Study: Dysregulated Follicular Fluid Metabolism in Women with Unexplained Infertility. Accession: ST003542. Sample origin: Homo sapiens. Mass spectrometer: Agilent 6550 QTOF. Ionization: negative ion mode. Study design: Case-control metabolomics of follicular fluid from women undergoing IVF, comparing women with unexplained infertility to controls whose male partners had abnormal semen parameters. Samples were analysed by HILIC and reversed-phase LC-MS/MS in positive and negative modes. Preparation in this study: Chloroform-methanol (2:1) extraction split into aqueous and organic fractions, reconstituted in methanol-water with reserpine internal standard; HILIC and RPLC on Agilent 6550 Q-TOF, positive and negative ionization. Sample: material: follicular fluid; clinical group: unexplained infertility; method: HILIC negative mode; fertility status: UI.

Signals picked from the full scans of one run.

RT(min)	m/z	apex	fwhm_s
15.62	212.9694	8.8e2	40
15.62	208.9852	8.6e2	34
15.62	272.9935	8.5e2	18
15.62	128.0095	8.3e2	61
15.62	276.9917	8.3e2	15
15.62	176.8744	6.5e2	113
15.62	399.0044	6.4e2	17
15.62	243.8218	5.5e2	13
15.62	404.9964	4.3e2	17
15.62	120.9917	4.1e2	19
15.62	389.1206	4.0e2	12
15.62	644.2455	3.9e2	66
15.62	449.0009	3.5e2	14
15.66	154.9928	1.0e3	42
15.66	132.9911	9.2e2	26
15.66	123.0446	9.2e2	64
15.66	334.9957	8.7e2	19
15.66	314.9988	8.1e2	10
15.66	468.3781	6.0e2	78
15.66	446.3365	5.3e2	50
15.66	232.9235	3.8e2	33
15.66	266.1508	3.4e2	20
15.66	246.0120	3.3e2	14
15.70	447.3460	5.9e2	26
15.70	137.0030	4.5e2	17
15.70	234.0035	4.4e2	21
15.70	371.9058	3.5e2	21
15.70	540.4350	3.2e2	20
15.74	228.9935	6.9e2	10
15.74	223.0226	6.7e2	19
15.74	157.0134	6.4e2	19
15.74	339.0035	6.2e2	10
15.74	267.1256	5.5e2	42
15.74	355.0040	5.4e2	5
15.74	291.1006	4.5e2	53
15.74	459.0849	4.1e2	21
15.76	447.0431	1.1e3	30
15.76	389.0775	7.3e2	73
15.76	238.0486	5.6e2	22
15.76	375.0902	5.4e2	51
